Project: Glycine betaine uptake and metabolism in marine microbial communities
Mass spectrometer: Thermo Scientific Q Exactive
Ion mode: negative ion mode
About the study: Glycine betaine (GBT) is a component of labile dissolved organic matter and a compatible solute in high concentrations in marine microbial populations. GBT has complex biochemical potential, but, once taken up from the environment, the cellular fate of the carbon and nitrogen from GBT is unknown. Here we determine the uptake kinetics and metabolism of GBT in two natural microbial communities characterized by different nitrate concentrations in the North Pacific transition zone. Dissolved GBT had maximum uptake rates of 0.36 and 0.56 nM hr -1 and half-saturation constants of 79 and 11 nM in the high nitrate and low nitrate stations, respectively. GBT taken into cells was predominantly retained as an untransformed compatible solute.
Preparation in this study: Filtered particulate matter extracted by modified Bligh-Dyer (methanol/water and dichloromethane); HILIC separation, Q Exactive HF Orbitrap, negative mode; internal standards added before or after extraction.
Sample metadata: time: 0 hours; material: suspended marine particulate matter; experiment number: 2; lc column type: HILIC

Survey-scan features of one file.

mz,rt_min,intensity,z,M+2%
60.9725,15.55,1.2e5,-,-
101.0233,15.58,1.3e5,-,-
192.9717,15.58,7.6e4,-,-
118.9258,15.60,1.2e5,-,-
60.8697,15.61,5.8e5,-,-
131.0354,15.63,7.3e5,-,-
66.0086,15.63,6.7e5,-,-
122.0349,15.63,5.8e5,-,-
134.0350,15.63,5.8e5,-,-
82.0399,15.63,5.1e5,-,-
171.0669,15.63,4.5e5,-,-
157.0512,15.63,4.2e5,-,-
150.0664,15.63,4.2e5,-,-
124.0506,15.63,3.8e5,-,-
95.0240,15.63,3.7e5,-,-
110.0349,15.63,3.1e5,-,-
60.9569,15.63,2.4e5,-,-
198.0781,15.63,2.0e5,-,-
177.0775,15.63,1.9e5,-,-
134.0714,15.63,1.7e5,-,-
161.0461,15.63,1.7e5,-,-
146.0714,15.63,1.4e5,-,-
257.9217,15.63,1.3e5,-,-
127.0502,15.63,9.3e4,-,-
61.0269,15.65,2.9e5,-,-
88.0029,15.65,1.2e5,-,-
100.0393,15.66,1.1e5,-,-
248.9225,15.68,1.1e5,-,-
115.0390,15.68,1.1e5,-,-
138.0188,15.71,1.2e5,-,-
173.0461,15.72,1.9e5,-,-
87.0188,15.72,1.9e5,-,-
93.0082,15.72,1.7e5,-,-
174.9737,15.72,8.2e4,-,-
80.0106,15.74,1.3e5,-,-
60.9736,15.76,2.0e5,-,-
116.9334,15.76,7.3e4,-,-
214.0804,15.79,1.9e5,-,-
112.9981,15.79,1.1e5,-,-
80.9156,15.80,1.2e5,-,-
94.9919,15.80,1.2e5,-,-
304.9210,15.80,1.0e5,-,-
209.0089,15.82,7.3e5,-,-
162.0666,15.83,7.0e5,-,-
187.0620,15.83,6.9e5,-,-
147.0667,15.83,6.9e5,-,-
60.8697,15.83,6.6e5,-,-
144.0558,15.83,5.4e5,-,-
172.0623,15.83,5.4e5,-,-
121.0397,15.83,5.2e5,-,-
177.0775,15.83,5.2e5,-,-
160.0509,15.83,4.9e5,-,-
133.0398,15.83,4.9e5,-,-
124.0506,15.83,4.7e5,-,-
198.0781,15.83,4.7e5,-,-
210.0783,15.83,4.5e5,-,-
93.0083,15.83,4.4e5,-,-
216.0889,15.83,4.3e5,-,-
119.0241,15.83,4.3e5,-,-
161.0461,15.83,4.2e5,-,-
202.0731,15.83,4.2e5,-,-
116.0244,15.83,4.0e5,-,-
225.0890,15.83,3.9e5,-,-
149.0459,15.83,3.8e5,-,-
173.0461,15.83,3.7e5,-,-
190.0730,15.83,3.7e5,-,-
201.0778,15.83,3.4e5,-,-
146.0351,15.83,3.3e5,-,-
173.0826,15.83,2.9e5,-,-
183.0672,15.83,2.8e5,-,-
228.0889,15.83,2.4e5,-,-
137.0348,15.83,1.9e5,-,-
63.9995,15.83,1.7e5,-,-
165.0186,15.85,3.7e5,-,-
96.0080,15.85,9.3e4,-,-
61.0268,15.88,2.9e5,-,-
228.0123,15.88,2.0e5,-,-
191.9753,15.90,9.2e4,-,-
61.0174,15.91,2.9e5,-,-
60.9567,15.96,2.9e5,-,-
210.0592,15.96,2.2e5,-,-
115.0390,15.96,1.7e5,-,-
205.1594,15.97,1.9e5,-,-
141.0005,15.97,1.1e5,-,-
228.0085,16.01,1.7e5,-,-
280.9056,16.01,1.5e5,-,-
166.0536,16.01,1.4e5,-,-
214.9334,16.01,1.0e5,-,-
274.9095,16.01,9.4e4,-,-
129.0912,16.01,9.1e4,-,-
60.8697,16.02,7.1e5,-,-
152.0458,16.02,1.8e5,-,-
222.9147,16.05,1.4e5,-,-
164.0459,16.05,1.2e5,-,-
61.0271,16.07,3.4e5,-,-
76.9688,16.07,1.2e5,-,-
117.0184,16.07,9.9e4,-,-
60.9669,16.08,7.5e5,-,-
60.9571,16.08,2.4e5,-,-
249.9703,16.08,1.4e5,-,-
141.0003,16.08,9.2e4,-,-
246.9300,16.10,1.9e5,-,-
256.9112,16.12,1.4e5,-,-
60.8697,16.15,6.4e5,-,-
96.0079,16.15,1.4e5,-,-
112.9845,16.15,1.1e5,-,-
130.0401,16.18,7.2e5,-,-
118.0400,16.18,5.2e5,-,-
90.0086,16.18,5.0e5,-,-
116.0244,16.18,3.5e5,-,-
177.0776,16.18,3.4e5,-,-
161.0460,16.18,3.1e5,-,-
144.0558,16.18,2.8e5,-,-
187.0620,16.18,2.7e5,-,-
133.0398,16.18,2.6e5,-,-
160.0508,16.18,2.5e5,-,-
210.0783,16.18,2.5e5,-,-
216.0888,16.18,2.4e5,-,-
174.0667,16.18,1.6e5,-,-
165.0775,16.18,1.1e5,-,-
198.9557,16.18,1.1e5,-,-
172.0622,16.21,3.0e5,-,-
213.0732,16.21,1.6e5,-,-
107.0371,16.21,1.2e5,-,-
95.0240,16.24,7.7e5,-,-
60.8697,16.24,7.3e5,-,-
82.0286,16.24,7.1e5,-,-
157.0512,16.24,6.5e5,-,-
159.0669,16.24,6.4e5,-,-
66.0086,16.24,6.4e5,-,-
171.0669,16.24,6.3e5,-,-
150.0664,16.24,6.2e5,-,-
123.0554,16.24,6.2e5,-,-
186.0780,16.24,6.0e5,-,-
111.0553,16.24,6.0e5,-,-
82.0399,16.24,5.9e5,-,-
133.0510,16.24,5.6e5,-,-
147.0668,16.24,5.2e5,-,-
107.0240,16.24,5.1e5,-,-
81.0446,16.24,5.0e5,-,-
97.0396,16.24,5.0e5,-,-
189.0776,16.24,4.8e5,-,-
162.0665,16.24,4.5e5,-,-
124.0506,16.24,4.5e5,-,-
149.0460,16.24,4.4e5,-,-
108.0192,16.24,4.2e5,-,-
121.0397,16.24,4.1e5,-,-
125.0346,16.24,3.9e5,-,-
138.0663,16.24,3.8e5,-,-
110.0349,16.24,3.5e5,-,-
93.0083,16.24,3.5e5,-,-
65.9973,16.24,3.4e5,-,-
111.0189,16.24,3.3e5,-,-
166.0615,16.24,2.8e5,-,-
137.0348,16.24,2.5e5,-,-
190.0730,16.24,2.5e5,-,-
84.0191,16.24,2.0e5,-,-
178.0616,16.24,2.0e5,-,-
108.0555,16.24,1.8e5,-,-
151.0504,16.24,1.8e5,-,-
225.0892,16.24,1.8e5,-,-
96.0080,16.24,1.7e5,-,-
137.0458,16.24,1.7e5,-,-
158.0465,16.24,1.6e5,-,-
135.0555,16.24,1.6e5,-,-
94.0287,16.24,1.6e5,-,-
161.0826,16.24,1.6e5,-,-
133.0592,16.24,1.6e5,-,-
123.0190,16.24,1.5e5,-,-
151.0618,16.24,1.3e5,-,-
192.9718,16.24,1.2e5,-,-
138.0298,16.24,1.2e5,-,-
63.9995,16.26,1.6e5,-,-
100.0393,16.26,1.3e5,-,-
72.9919,16.26,1.2e5,-,-
61.0270,16.27,2.4e5,-,-
123.9010,16.27,1.8e5,-,-
138.0187,16.29,1.7e5,-,-
146.0239,16.29,9.4e4,-,-
61.0026,16.30,4.9e5,-,-
67.0290,16.30,2.2e5,-,-
322.9187,16.30,1.2e5,-,-
61.0166,16.33,6.3e5,-,-
61.0359,16.33,3.2e5,-,-
228.0077,16.33,1.8e5,-,-
249.9702,16.33,1.3e5,-,-
89.0232,16.33,8.6e4,-,-
96.0556,16.37,1.2e5,-,-
222.9146,16.38,9.7e4,-,-
232.9243,16.40,8.3e4,-,-
187.0620,16.41,2.1e5,-,-
185.0827,16.41,1.4e5,-,-
256.9112,16.41,1.2e5,-,-
230.9673,16.41,7.7e4,-,-
339.9046,16.43,1.7e5,-,-
101.0233,16.43,1.2e5,-,-
60.9568,16.44,2.9e5,-,-
213.0730,16.44,1.7e5,-,-
84.0079,16.46,1.5e5,-,-
61.0174,16.49,3.8e5,-,-
